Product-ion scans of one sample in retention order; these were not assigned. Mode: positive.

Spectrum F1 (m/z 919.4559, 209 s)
136.079; 6%
169.101; 3%
195.110; 5%
235.145; 4%
245.130; 3%
263.140; 6%
316.151; 12%
372.194; 3%
413.203; 31%
414.205; 7%
479.259; 3%
507.264; 3%
510.255; 100%
511.258; 22%
512.256; 5%
657.333; 7%
658.320; 3%
919.461; 6%

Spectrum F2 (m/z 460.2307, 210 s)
120.084; 28%
129.103; 14%
136.079; 100%
137.084; 16%
148.067; 28%
195.117; 37%
217.130; 13%
219.096; 16%
225.126; 15%
233.131; 16%
235.149; 54%
236.148; 14%
243.131; 15%
245.129; 13%
261.120; 18%
263.135; 45%
316.150; 28%
317.227; 12%
335.234; 19%
360.190; 17%
410.211; 16%
413.200; 27%

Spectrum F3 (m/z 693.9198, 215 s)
129.109; 5%
198.128; 9%
213.125; 10%
226.121; 51%
227.126; 5%
230.114; 7%
231.098; 5%
248.127; 7%
325.225; 6%
327.167; 13%
328.145; 10%
343.226; 4%
345.177; 100%
346.175; 15%
391.235; 7%
407.268; 4%
458.266; 4%
476.325; 4%
504.314; 19%
505.310; 7%
539.358; 7%
693.913; 4%

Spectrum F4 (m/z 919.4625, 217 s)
136.079; 5%
195.115; 3%
235.142; 4%
263.138; 6%
316.150; 11%
363.205; 3%
372.191; 3%
410.211; 4%
413.202; 33%
414.192; 6%
507.262; 4%
510.255; 100%
511.259; 24%
512.245; 3%
657.319; 10%
919.470; 5%

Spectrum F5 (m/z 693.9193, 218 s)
115.089; 10%
198.128; 9%
213.124; 43%
226.120; 52%
230.113; 9%
230.149; 9%
231.094; 17%
248.115; 14%
325.221; 8%
327.164; 18%
328.151; 18%
345.174; 100%
346.164; 16%
346.176; 19%
391.205; 10%
391.229; 8%
407.266; 9%
460.257; 8%
478.255; 7%
504.318; 28%
505.325; 8%
540.362; 10%

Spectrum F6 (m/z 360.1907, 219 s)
116.074; 17%
119.051; 5%
120.084; 32%
132.087; 5%
136.078; 100%
137.079; 11%
213.090; 4%
213.124; 31%
217.131; 7%
219.143; 5%
229.138; 10%
233.125; 11%
235.144; 94%
236.148; 16%
245.131; 11%
246.129; 4%
247.142; 4%
261.123; 14%
262.126; 4%
263.141; 69%
264.142; 10%
310.178; 5%

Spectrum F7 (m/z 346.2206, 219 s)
97.108; 6%
110.074; 4%
111.117; 6%
120.080; 3%
121.105; 4%
139.116; 40%
144.107; 15%
157.125; 9%
171.068; 4%
185.123; 3%
241.143; 100%
242.146; 12%
287.115; 3%
287.155; 9%
346.220; 44%

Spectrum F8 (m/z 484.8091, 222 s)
120.086; 15%
129.103; 13%
136.080; 16%
171.114; 14%
173.132; 34%
174.134; 12%
183.114; 11%
188.146; 12%
199.183; 69%
200.184; 16%
201.128; 37%
214.132; 11%
226.158; 12%
227.158; 24%
227.174; 27%
244.165; 100%
245.169; 14%
296.191; 15%
299.168; 15%
314.210; 16%
388.259; 13%
429.235; 21%

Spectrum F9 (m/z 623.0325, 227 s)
289.945; 9%
290.929; 5%
291.936; 4%
311.948; 4%
331.952; 12%
333.944; 4%
351.959; 10%
353.955; 5%
393.971; 20%
395.967; 4%
413.974; 16%
415.972; 15%
455.986; 17%
457.980; 6%
475.994; 22%
477.988; 36%
478.989; 4%
540.005; 92%
541.009; 12%
558.017; 29%
559.024; 4%
623.033; 100%

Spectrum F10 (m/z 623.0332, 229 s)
125.996; 4%
287.948; 5%
289.946; 7%
290.928; 5%
291.941; 5%
329.961; 4%
331.954; 12%
351.960; 8%
391.976; 4%
393.969; 21%
413.977; 14%
415.973; 15%
455.988; 21%
457.984; 6%
475.995; 20%
477.991; 42%
478.987; 5%
540.006; 100%
541.006; 12%
558.016; 35%
559.014; 5%
623.033; 92%

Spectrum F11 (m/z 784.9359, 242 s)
319.246; 4%
337.253; 15%
338.259; 5%
395.257; 5%
413.268; 7%
462.266; 100%
463.272; 26%
464.266; 8%
480.276; 33%
481.280; 12%
484.250; 6%
498.287; 19%
499.294; 7%
500.290; 3%
502.255; 10%
503.267; 4%
516.291; 8%
520.269; 22%
521.273; 8%
538.281; 98%
539.285; 31%
540.271; 8%

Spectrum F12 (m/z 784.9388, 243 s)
337.250; 18%
338.258; 8%
395.255; 5%
413.265; 10%
414.277; 3%
462.266; 93%
463.271; 29%
464.252; 8%
464.274; 7%
480.276; 32%
481.278; 11%
482.280; 5%
484.251; 4%
498.285; 19%
499.290; 8%
502.254; 8%
516.296; 9%
520.271; 24%
521.261; 8%
538.280; 100%
539.282; 26%
540.279; 8%

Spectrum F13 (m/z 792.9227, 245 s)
319.239; 6%
337.253; 20%
338.250; 7%
462.267; 100%
463.266; 29%
464.271; 9%
480.279; 31%
481.285; 11%
498.284; 17%
499.289; 6%
500.213; 17%
516.297; 5%
538.263; 6%
554.246; 7%

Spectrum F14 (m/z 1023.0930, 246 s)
337.252; 4%
462.265; 91%
463.268; 26%
464.271; 11%
480.277; 92%
481.279; 28%
482.277; 9%
498.287; 100%
499.291; 31%
500.293; 11%
516.298; 61%
517.303; 23%
518.308; 6%
1013.589; 19%
1014.591; 12%
1015.597; 7%

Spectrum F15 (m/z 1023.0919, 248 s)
337.247; 5%
462.268; 95%
463.268; 28%
464.268; 9%
480.276; 92%
481.282; 31%
482.276; 10%
498.288; 100%
499.291; 31%
500.289; 9%
516.299; 70%
517.302; 21%
518.298; 8%
1013.579; 18%
1014.589; 13%
1015.586; 7%

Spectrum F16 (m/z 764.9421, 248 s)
337.252; 17%
338.255; 5%
462.266; 100%
463.270; 34%
464.267; 9%
480.276; 46%
481.280; 12%
482.276; 5%
498.288; 24%
499.291; 8%
516.295; 7%

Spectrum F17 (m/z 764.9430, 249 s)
319.243; 3%
337.251; 18%
338.255; 5%
462.266; 100%
463.270; 33%
464.267; 9%
480.277; 44%
481.279; 15%
498.289; 24%
499.291; 7%
516.296; 7%

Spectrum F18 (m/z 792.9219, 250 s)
208.060; 4%
319.244; 4%
337.251; 23%
338.250; 7%
462.133; 3%
462.265; 100%
463.270; 29%
464.266; 7%
480.274; 38%
481.279; 10%
482.296; 4%
498.287; 17%
499.282; 5%
500.215; 14%
501.216; 7%
516.301; 9%
518.224; 6%
538.284; 11%
554.246; 7%

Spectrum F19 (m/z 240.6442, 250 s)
105.073; 11%
107.089; 9%
108.017; 25%
126.024; 100%
131.088; 7%
145.105; 17%
147.119; 11%
157.105; 14%
159.119; 21%
171.121; 16%
183.119; 11%
185.132; 16%
195.117; 8%
196.125; 10%
197.134; 9%
199.152; 18%
201.166; 8%
209.137; 7%
211.146; 10%
213.165; 11%
223.151; 11%
225.163; 12%

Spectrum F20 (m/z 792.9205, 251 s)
319.241; 6%
337.252; 21%
338.253; 6%
462.267; 100%
463.271; 28%
464.273; 8%
480.276; 45%
481.273; 10%
482.267; 4%
498.286; 13%
499.291; 7%
500.212; 9%
501.218; 6%
516.304; 7%
518.219; 6%
520.274; 5%
538.277; 9%
554.247; 5%

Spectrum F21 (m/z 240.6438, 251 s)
105.074; 12%
108.011; 19%
119.085; 8%
126.025; 100%
133.105; 12%
143.089; 10%
145.102; 17%
147.119; 14%
157.096; 10%
159.120; 16%
161.138; 8%
169.104; 10%
171.115; 15%
185.133; 9%
195.122; 8%
197.134; 8%
199.150; 19%
209.134; 9%
211.149; 16%
213.164; 25%
227.182; 9%
237.158; 11%

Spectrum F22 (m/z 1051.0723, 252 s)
337.254; 14%
462.267; 100%
463.268; 34%
464.265; 10%
480.277; 89%
481.276; 25%
482.285; 9%
498.287; 88%
499.294; 25%
500.295; 9%
516.244; 11%
516.295; 57%
517.304; 26%
518.296; 10%
520.272; 8%
535.298; 12%
538.285; 93%
539.287; 22%
1031.598; 32%
1032.587; 20%
1033.550; 9%
1033.612; 10%

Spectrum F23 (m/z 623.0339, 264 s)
125.996; 5%
287.949; 6%
289.944; 7%
290.930; 5%
331.955; 12%
351.958; 10%
373.966; 6%
391.975; 4%
393.969; 24%
395.963; 5%
413.977; 18%
415.973; 15%
455.987; 21%
457.984; 6%
475.994; 25%
477.989; 39%
478.989; 7%
540.006; 100%
541.010; 14%
558.018; 34%
559.023; 4%
623.033; 95%

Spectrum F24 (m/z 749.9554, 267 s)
339.266; 4%
464.282; 100%
465.286; 30%
466.284; 9%
482.292; 12%
483.296; 4%

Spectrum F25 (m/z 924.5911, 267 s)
353.248; 15%
354.253; 4%
371.258; 16%
372.261; 6%
389.265; 3%
464.280; 100%
465.284; 31%
466.287; 8%
482.292; 11%
922.015; 7%

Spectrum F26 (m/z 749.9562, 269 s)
339.265; 3%
464.281; 100%
465.285; 29%
466.283; 9%
482.292; 10%
483.299; 4%

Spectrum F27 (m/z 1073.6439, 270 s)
464.285; 15%
465.288; 4%
482.299; 3%
502.300; 6%
518.292; 4%
520.309; 100%
521.311; 34%
522.304; 11%
536.311; 4%
538.319; 60%
539.320; 19%
540.313; 5%
556.329; 18%
557.335; 4%
574.338; 6%

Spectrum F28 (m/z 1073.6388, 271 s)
464.284; 11%
465.294; 3%
502.296; 5%
518.296; 3%
520.308; 100%
521.311; 34%
522.305; 6%
536.307; 4%
538.320; 65%
539.326; 20%
540.321; 6%
556.327; 13%
557.334; 5%
574.337; 4%

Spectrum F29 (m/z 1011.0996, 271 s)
462.267; 15%
463.265; 4%
464.281; 100%
465.286; 28%
466.284; 9%
480.277; 11%
481.282; 3%
482.292; 38%
483.300; 11%
484.292; 4%
492.329; 3%
498.288; 14%
500.301; 15%
501.308; 5%
504.275; 7%
510.343; 5%
516.298; 7%
522.287; 53%
523.289; 18%
524.290; 7%
999.610; 7%
1000.610; 4%

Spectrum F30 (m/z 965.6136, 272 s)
319.242; 5%
337.252; 19%
338.257; 5%
412.283; 100%
413.286; 30%
414.287; 5%
430.294; 69%
431.297; 20%
432.301; 3%
448.304; 27%
449.307; 8%
464.282; 26%
465.285; 7%
466.314; 29%
467.319; 8%
482.292; 4%

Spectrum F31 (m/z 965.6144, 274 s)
319.243; 3%
337.251; 20%
338.255; 6%
412.283; 100%
413.287; 30%
414.293; 4%
430.293; 65%
431.298; 19%
432.305; 3%
448.304; 21%
449.308; 7%
464.281; 37%
465.285; 10%
466.315; 24%
467.316; 6%
482.290; 5%

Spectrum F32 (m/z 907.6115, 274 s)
319.242; 3%
337.252; 24%
338.255; 6%
339.268; 5%
354.279; 100%
355.281; 29%
356.281; 3%
372.288; 67%
373.291; 21%
390.299; 22%
391.303; 4%
408.311; 32%
409.312; 10%
464.282; 88%
465.284; 25%
466.283; 7%
482.291; 14%
483.299; 4%
500.304; 6%

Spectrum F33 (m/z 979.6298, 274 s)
337.251; 12%
412.279; 5%
426.227; 6%
426.298; 100%
427.303; 27%
428.310; 4%
429.299; 8%
430.297; 7%
444.310; 46%
445.312; 16%
462.319; 31%
463.325; 10%
464.284; 52%
465.285; 12%
466.285; 5%
480.329; 47%
481.331; 13%
482.296; 9%
483.298; 4%
500.301; 5%
520.307; 4%
538.324; 5%

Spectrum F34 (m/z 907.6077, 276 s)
201.164; 4%
319.250; 3%
337.249; 15%
338.245; 4%
339.268; 6%
354.278; 58%
355.279; 16%
372.290; 36%
373.293; 9%
390.301; 14%
391.300; 4%
408.307; 22%
409.315; 4%
464.172; 4%
464.280; 100%
465.288; 31%
466.238; 4%
466.278; 7%
482.288; 13%
483.302; 5%
500.302; 7%
501.307; 3%

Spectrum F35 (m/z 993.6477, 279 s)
337.249; 9%
339.265; 4%
440.315; 90%
441.319; 30%
442.322; 4%
458.325; 52%
459.330; 16%
464.283; 68%
465.286; 5%
476.335; 50%
477.337; 18%
478.344; 3%
482.291; 8%
494.346; 100%
495.351; 29%
496.354; 5%
500.302; 7%

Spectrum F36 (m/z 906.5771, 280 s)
339.269; 5%
464.282; 100%
465.286; 29%
466.284; 9%
482.293; 14%
483.296; 4%
500.302; 8%

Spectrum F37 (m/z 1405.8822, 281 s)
464.282; 54%
465.287; 15%
466.291; 3%
482.292; 38%
483.292; 16%
484.292; 3%
500.303; 100%
501.309; 33%
502.305; 13%
999.602; 40%
1000.610; 23%
1001.603; 9%
1002.606; 3%

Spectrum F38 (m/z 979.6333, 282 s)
319.241; 4%
337.250; 20%
338.254; 5%
426.299; 100%
427.303; 28%
428.305; 5%
444.309; 60%
445.314; 21%
462.321; 35%
463.324; 9%
464.282; 52%
465.284; 15%
466.280; 4%
478.262; 6%
480.331; 26%
481.331; 7%
482.294; 8%
500.302; 6%

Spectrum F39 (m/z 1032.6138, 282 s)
339.267; 4%
464.282; 100%
465.285; 27%
466.283; 8%
482.293; 25%
483.300; 7%
500.303; 23%
501.307; 7%
502.306; 4%
520.309; 3%
522.284; 3%

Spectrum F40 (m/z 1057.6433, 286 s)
379.300; 6%
464.281; 19%
465.288; 5%
482.292; 5%
500.300; 4%
502.300; 8%
504.313; 100%
505.317; 33%
506.315; 9%
522.325; 62%
523.328; 21%
524.328; 6%
540.336; 16%
541.337; 5%
558.343; 6%

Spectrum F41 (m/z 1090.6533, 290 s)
379.302; 4%
381.315; 4%
502.302; 4%
504.313; 100%
505.317; 33%
506.314; 8%
520.309; 3%
522.323; 67%
523.327; 25%
524.326; 7%
540.335; 22%
541.335; 8%
542.341; 3%
558.341; 9%
559.353; 3%

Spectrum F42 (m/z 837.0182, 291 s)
379.300; 6%
504.313; 100%
505.317; 35%
506.315; 10%
522.323; 65%
523.329; 22%
524.326; 7%
540.334; 19%
541.339; 6%
558.348; 7%
580.323; 4%

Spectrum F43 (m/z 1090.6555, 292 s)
379.300; 5%
381.317; 3%
399.326; 3%
502.297; 6%
504.313; 100%
505.316; 27%
506.317; 8%
518.296; 4%
520.309; 3%
522.324; 71%
523.326; 21%
524.324; 7%
540.332; 23%
541.342; 5%
558.345; 10%
580.322; 4%

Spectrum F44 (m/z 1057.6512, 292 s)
379.304; 6%
464.282; 13%
465.288; 4%
502.303; 4%
504.314; 100%
505.319; 37%
506.314; 11%
520.311; 4%
522.323; 67%
523.328; 23%
524.326; 6%
540.334; 18%
541.339; 5%
558.342; 6%
580.325; 5%

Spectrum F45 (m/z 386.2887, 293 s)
95.091; 66%
107.090; 8%
109.105; 75%
110.108; 6%
123.121; 20%
144.103; 34%
145.048; 6%
145.104; 9%
165.166; 41%
183.123; 5%
183.179; 36%
184.183; 5%
189.166; 7%
197.132; 7%
199.150; 6%
211.155; 5%
225.164; 8%
237.169; 5%
252.191; 9%
327.215; 8%
353.245; 17%
386.286; 100%

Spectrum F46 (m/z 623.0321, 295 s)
269.936; 4%
287.945; 5%
289.944; 7%
290.929; 5%
311.948; 4%
329.955; 5%
331.951; 12%
351.960; 10%
353.953; 4%
393.972; 25%
395.969; 5%
413.977; 15%
415.972; 13%
455.987; 21%
457.984; 6%
475.993; 22%
477.990; 42%
478.981; 5%
540.006; 96%
541.009; 13%
558.016; 32%
623.032; 100%

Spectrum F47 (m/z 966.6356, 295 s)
379.299; 8%
502.298; 9%
503.296; 3%
504.313; 100%
505.316; 32%
506.316; 9%
520.307; 5%
522.323; 83%
523.328; 27%
524.324; 8%
540.334; 16%
541.337; 6%
558.344; 7%

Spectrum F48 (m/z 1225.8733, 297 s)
355.262; 43%
356.266; 11%
373.272; 100%
374.276; 26%
375.279; 4%
391.283; 9%
781.563; 3%
799.573; 10%
800.576; 6%
817.583; 39%
818.587; 22%
819.589; 6%

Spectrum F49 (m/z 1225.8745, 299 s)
355.261; 42%
356.267; 13%
373.273; 100%
374.275; 28%
391.281; 8%
799.571; 6%
800.576; 4%
817.578; 17%
818.590; 9%
819.584; 4%

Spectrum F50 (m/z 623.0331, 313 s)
125.994; 5%
274.930; 6%
287.947; 5%
289.948; 7%
290.927; 5%
291.940; 5%
331.953; 14%
351.963; 10%
373.967; 5%
393.971; 30%
395.970; 8%
413.975; 17%
415.969; 12%
455.986; 27%
457.988; 6%
475.994; 23%
477.990; 41%
478.980; 6%
540.004; 100%
541.004; 12%
558.016; 44%
623.033; 88%

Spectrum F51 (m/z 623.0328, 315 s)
269.941; 5%
287.949; 5%
289.945; 7%
290.933; 4%
291.940; 5%
309.952; 4%
331.954; 15%
333.949; 4%
351.961; 9%
373.960; 5%
393.969; 24%
413.976; 14%
415.975; 13%
455.986; 23%
457.990; 6%
475.994; 25%
477.987; 38%
478.981; 5%
540.006; 100%
541.009; 14%
558.017; 35%
623.034; 97%

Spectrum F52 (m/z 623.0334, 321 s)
274.934; 4%
289.944; 6%
290.926; 4%
329.961; 5%
331.956; 11%
333.948; 4%
351.961; 10%
353.957; 6%
393.970; 22%
395.964; 5%
413.977; 14%
415.973; 18%
455.988; 21%
457.987; 7%
475.994; 24%
477.989; 37%
478.979; 5%
540.005; 97%
541.010; 14%
558.018; 35%
559.019; 5%
623.031; 100%

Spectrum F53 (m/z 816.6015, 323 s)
252.268; 4%
282.279; 100%
283.282; 20%
300.289; 23%
301.291; 3%

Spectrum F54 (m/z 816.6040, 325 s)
252.268; 4%
282.279; 100%
283.282; 19%
300.289; 22%
301.297; 4%

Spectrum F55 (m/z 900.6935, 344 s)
127.115; 9%
363.304; 18%
364.294; 6%
381.314; 31%
382.304; 7%
395.293; 78%
396.292; 23%
397.306; 18%
399.325; 30%
400.326; 8%
413.304; 100%
414.305; 36%
415.319; 26%
416.327; 6%
417.335; 28%
418.340; 6%
431.308; 6%
435.348; 6%
452.366; 8%
466.348; 35%
467.359; 9%
468.366; 8%

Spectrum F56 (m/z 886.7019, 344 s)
109.105; 10%
349.287; 10%
363.303; 32%
367.300; 35%
368.301; 13%
381.315; 50%
382.317; 10%
385.309; 49%
386.313; 14%
395.295; 73%
396.295; 23%
397.307; 27%
399.326; 40%
400.327; 10%
403.320; 9%
413.304; 100%
414.307; 25%
415.318; 28%
417.334; 30%
466.351; 39%
467.354; 12%
468.369; 11%

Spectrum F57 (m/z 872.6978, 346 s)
109.102; 11%
349.286; 14%
350.292; 10%
363.303; 37%
364.308; 10%
367.239; 10%
367.298; 86%
368.301; 21%
381.315; 50%
382.319; 15%
383.326; 19%
385.306; 100%
386.316; 25%
399.324; 38%
400.332; 11%
403.317; 21%
417.334; 32%
421.339; 12%
424.338; 75%
425.344; 24%
438.358; 15%
455.307; 10%

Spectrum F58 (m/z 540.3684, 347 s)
105.074; 9%
120.083; 26%
145.103; 9%
147.119; 9%
148.007; 19%
159.116; 10%
161.136; 17%
166.089; 100%
167.090; 16%
175.142; 9%
177.126; 7%
184.075; 40%
201.169; 21%
213.165; 9%
227.178; 9%
248.125; 10%
321.266; 15%
339.269; 26%
340.269; 7%
459.330; 7%
504.338; 16%
538.255; 12%

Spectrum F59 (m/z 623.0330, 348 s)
269.933; 4%
287.950; 4%
289.951; 9%
309.946; 5%
329.962; 5%
331.956; 12%
332.945; 4%
351.959; 8%
373.962; 6%
393.973; 21%
413.977; 17%
415.973; 20%
455.990; 19%
457.984; 6%
475.994; 21%
477.987; 31%
478.991; 5%
539.894; 5%
540.007; 100%
541.007; 13%
558.016; 30%
623.031; 79%

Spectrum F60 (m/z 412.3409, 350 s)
95.092; 13%
99.048; 13%
107.090; 13%
109.105; 20%
121.102; 20%
133.107; 19%
143.093; 17%
144.100; 39%
145.104; 17%
147.120; 11%
149.132; 16%
157.102; 11%
159.119; 38%
161.138; 15%
185.138; 13%
213.163; 19%
241.153; 15%
303.242; 11%
353.257; 27%
395.289; 21%
397.304; 20%
412.339; 100%

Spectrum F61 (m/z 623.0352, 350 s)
204.976; 5%
287.941; 8%
289.941; 9%
329.960; 5%
331.953; 9%
333.949; 5%
351.956; 10%
352.955; 6%
373.963; 6%
393.969; 26%
413.980; 18%
415.974; 15%
455.989; 19%
457.986; 6%
475.990; 23%
477.926; 5%
477.992; 39%
478.995; 6%
540.004; 99%
541.004; 16%
558.021; 33%
623.034; 100%

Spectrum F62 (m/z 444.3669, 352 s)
105.074; 7%
135.122; 12%
144.104; 30%
145.044; 8%
145.057; 9%
145.105; 8%
147.118; 11%
154.004; 7%
162.026; 9%
171.120; 7%
184.076; 7%
187.115; 6%
201.167; 6%
204.108; 7%
204.128; 8%
244.192; 6%
251.179; 6%
283.214; 7%
331.039; 6%
367.279; 21%
442.340; 8%
444.365; 100%

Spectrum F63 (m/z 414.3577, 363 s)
95.095; 10%
107.092; 10%
131.083; 9%
144.103; 9%
145.106; 14%
147.114; 11%
155.085; 10%
157.107; 13%
159.120; 15%
169.102; 11%
171.123; 12%
173.094; 17%
183.108; 9%
185.137; 14%
187.148; 12%
227.147; 11%
267.178; 11%
355.287; 12%
377.280; 26%
379.299; 9%
395.292; 17%
414.357; 100%

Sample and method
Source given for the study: animalia
Acquired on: maXis
Preparation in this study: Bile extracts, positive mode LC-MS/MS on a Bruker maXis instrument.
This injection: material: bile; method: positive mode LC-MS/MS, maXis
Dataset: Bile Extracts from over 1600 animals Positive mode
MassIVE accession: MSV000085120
